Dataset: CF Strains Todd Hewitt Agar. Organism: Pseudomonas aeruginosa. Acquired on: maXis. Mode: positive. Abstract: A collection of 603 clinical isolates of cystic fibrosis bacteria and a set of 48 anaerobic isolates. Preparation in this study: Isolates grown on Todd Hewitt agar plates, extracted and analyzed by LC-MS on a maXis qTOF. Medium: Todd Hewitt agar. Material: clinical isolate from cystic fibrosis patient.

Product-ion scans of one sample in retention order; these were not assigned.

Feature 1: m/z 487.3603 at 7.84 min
strong (>30%): 487.3586
medium (5-30%): 385.1304 301.1335 142.9460 394.0965 484.3362 192.0352 182.0821 269.0830 425.7835 196.9701 221.1448 291.1954 467.2720 203.0540 212.9678 459.1556 485.2451

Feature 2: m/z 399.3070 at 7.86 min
strong (>30%): 399.3070
medium (5-30%): 199.1218 344.1455 109.0518 175.0353 116.1043 80.9490 181.9859 83.0823 180.9976 298.1746 379.3091 178.8936 134.0156 151.0780 310.1702 397.2408 368.3511

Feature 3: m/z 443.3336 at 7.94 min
strong (>30%): 443.3313
medium (5-30%): 262.0309 289.1908 93.0687 112.8944 340.1591 130.9972 204.9138 266.9580 195.1304 399.2519 130.0615 192.0023 299.2979 358.2266 136.1179 297.0700 175.0272

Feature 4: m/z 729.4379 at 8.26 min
strong (>30%): 729.4387
medium (5-30%): 437.3232 315.1048 531.2751 184.0724 532.2834 438.3260 685.4361 583.3849 333.1107 242.9512 687.4338 118.1565 71.0047 686.4336 531.3702
weak (<5%): 546.2238 239.0855

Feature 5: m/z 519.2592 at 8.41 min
strong (>30%): 519.2591 517.3652
medium (5-30%): 251.0422 307.1136 353.2684 517.2097 237.1546 365.1826 186.9452 437.2425 277.1084 329.2048 243.2333 258.1512 499.0215 166.0864 355.2298 184.8906

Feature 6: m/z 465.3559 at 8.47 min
strong (>30%): 465.3563
medium (5-30%): 368.3527 311.2943 353.2301 328.3194 414.4090 200.0067 184.8832 414.2592 198.9660 220.1887 139.1173 311.8886
weak (<5%): 247.1534 344.9911 354.2353 371.7514 85.0601

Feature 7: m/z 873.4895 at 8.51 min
strong (>30%): 311.2581 312.2581
medium (5-30%): 134.0249 167.0799 665.9505 311.3039 313.0620 149.1321 455.8146 465.3454 723.3900 310.2545 93.0689 856.5012 859.7332 314.2591 514.3805 313.2607

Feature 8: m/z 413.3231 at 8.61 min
strong (>30%): 413.3226
medium (5-30%): 118.0445 97.1045 101.1099 205.9226 107.0454 127.0414 301.1099 148.0754 84.0820 95.0910 331.1671 111.0895 186.1121 202.9891 157.1213 102.0556 184.8910

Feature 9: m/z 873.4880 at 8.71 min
strong (>30%): 311.2582
medium (5-30%): 312.2599 164.0921 313.2645 490.3087 537.3508 780.0542 83.0842 223.1068 326.0599 428.9533 532.9956 616.9207 871.5892 408.7263 285.9147 309.0127 676.0488

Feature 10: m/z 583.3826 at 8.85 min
strong (>30%): 583.3865 239.1573 437.3303
medium (5-30%): 283.2656 385.2204 421.2561 234.1497 409.2854 136.8545 157.8001 190.0163 169.0516 290.1762 225.1634 161.0985 247.1409 367.2145 438.3261

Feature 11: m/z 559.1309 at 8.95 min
strong (>30%): 301.2113
medium (5-30%): 302.2150 559.1269 184.8891 343.8137
weak (<5%): 123.0446 133.0875 181.1608 301.2721 209.1905 435.3128 208.1108 303.2144 300.9133 220.1353 423.3634 188.0999 369.1833

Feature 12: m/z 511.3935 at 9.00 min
strong (>30%): 511.3962
medium (5-30%): 399.2705 259.1429 202.1336 195.1000 171.0968 385.0218 459.0882 97.1025 205.1246 266.1371 184.8829 379.3013 472.1326 161.0982 255.0565 257.2419 301.2099

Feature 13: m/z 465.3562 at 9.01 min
strong (>30%): 465.3539
medium (5-30%): 122.0545 98.0492 135.1181 305.3509 228.9346 396.0536 135.0003 337.2695 177.0877 229.0941 389.1761 437.3772 149.0933 316.0309 353.2214 435.5124 148.0079

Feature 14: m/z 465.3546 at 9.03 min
strong (>30%): 465.3538
medium (5-30%): 191.1043 354.2327 149.0919 131.0951 306.2065 352.2075 209.1185 368.2593 325.2713 181.0606 238.0898 106.0358 295.8652 109.1024 353.6548 189.0033 262.1533

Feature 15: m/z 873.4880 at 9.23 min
strong (>30%): 311.2577
medium (5-30%): 312.2621 343.7693 206.0155 447.9919 311.3230 853.7042 111.1188 151.0266 575.5076 310.9058 459.8423 229.1509 683.3765 299.3669 666.5810 191.1082 552.3237

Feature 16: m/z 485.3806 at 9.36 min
strong (>30%): 485.3821
medium (5-30%): 161.0553 191.1851 95.0973 216.9231 184.8876 378.2179 259.1717 275.1996 153.1251 171.1201 200.1638 205.1872 373.2048 176.0639 401.2128 429.8755 186.8858

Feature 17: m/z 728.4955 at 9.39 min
strong (>30%): 685.4368 686.4384
medium (5-30%): 687.4459 728.5038 591.5345 590.5262 117.0906 215.1441 157.1033 205.0249
weak (<5%): 407.3644 429.3068 157.1287 726.6062 233.1748 244.1694 689.7834 314.7559

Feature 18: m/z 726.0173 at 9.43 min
strong (>30%): 685.4366 686.4388
medium (5-30%): 273.1828 687.4386 291.2172 663.4599 215.1450 723.4215 724.4420
weak (<5%): 99.0812 344.7727 197.1099 705.0237 186.1253 722.4825 476.8439 498.4011 303.2039

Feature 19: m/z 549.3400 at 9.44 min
strong (>30%): 185.0802 379.2125 491.3391 549.3381 183.0640 167.0695 139.0732 265.0639
medium (5-30%): 437.2115 184.0686 260.1614 176.0677 169.0837 532.1918 547.3643 225.0721 298.3416 132.0780

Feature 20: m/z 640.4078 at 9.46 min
strong (>30%): 640.4094 200.1159
medium (5-30%): 87.0442 638.3813 115.0805 637.4020 351.3184 637.9385 591.3781 210.1017 233.1707 380.1922 306.9678 379.2818 457.2625 638.4468 213.1074 593.2626

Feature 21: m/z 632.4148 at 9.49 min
strong (>30%): 632.4173 572.3926 293.1699 573.3851
medium (5-30%): 630.4028 191.0368 308.1559 404.2144 229.0818 251.0940 280.1654 571.4504 297.1697 244.8426 247.1812 261.1675 262.1406 131.1112

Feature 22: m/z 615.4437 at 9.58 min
strong (>30%): 615.4454
medium (5-30%): 102.0635 137.0938 133.0805 337.9811 438.2831 91.0622 87.0441 284.1471 343.1687 573.3524 255.7330 266.1305 137.0636 613.3535 351.3072 475.4209 221.1391

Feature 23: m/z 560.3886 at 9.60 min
strong (>30%): 560.3906
medium (5-30%): 448.2639 197.0792 336.1545 459.2687 276.1171 403.2112 177.0884 207.1340 193.1235 449.2661 339.1702 414.2869 236.1283 181.1207 210.0453 517.3556 217.1253

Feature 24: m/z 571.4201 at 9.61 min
strong (>30%): 571.4222
medium (5-30%): 207.0710 429.2823 180.8826 209.1617 157.0914 206.1252 211.1271 252.0809 329.0794 253.0191 329.1732 124.0810 177.1086 569.4331 349.2759 439.4411 528.2783

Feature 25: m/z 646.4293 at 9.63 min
strong (>30%): 646.4277 280.1525
medium (5-30%): 586.4055 474.2839 534.3039 262.1401 234.1442 644.4225 216.1009 590.3998 302.1314 216.1352 362.1520 587.4069 588.4078 472.2614 275.1992 228.1376

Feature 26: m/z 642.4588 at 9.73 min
strong (>30%): 477.3196 280.1528 586.4127 234.1459
medium (5-30%): 262.1457 298.1646 640.4142 478.3231 335.1944 137.0658 474.2789 640.9232 365.1836 617.4002 581.4285 585.4050 617.9023 432.2360

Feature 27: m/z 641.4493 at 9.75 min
strong (>30%): 477.3154 641.4493 317.1812
medium (5-30%): 478.3192 298.1675 388.2455 335.1977 639.4138 262.1475 417.2994 529.3244 280.1499 293.1709 318.2043 382.2911 234.1525 214.1412 101.9107

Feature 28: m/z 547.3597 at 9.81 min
strong (>30%): 157.0823 413.2654
medium (5-30%): 153.1248 414.2654 545.4442 301.1396 158.0858 323.1588 294.2426 189.0085 235.0988 347.1791 547.3674 413.3225 149.0200 431.2069 509.2069 335.2159

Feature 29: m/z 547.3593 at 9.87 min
strong (>30%): 157.0817 413.2663
medium (5-30%): 547.3632 341.1248 189.0209 415.2753 293.7529 437.1152 324.1506 485.3954 158.1148 171.0049 202.1221 301.1431 201.1667 153.1229 414.2719 301.1724

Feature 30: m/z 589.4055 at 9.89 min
strong (>30%): 199.1300
medium (5-30%): 200.1317 587.5546 371.2598 301.1371 413.2544 406.2133 587.2346 263.1905 176.0676 179.0476 135.1224 201.1379 322.1664 245.1036 381.3206 113.0951 201.0703
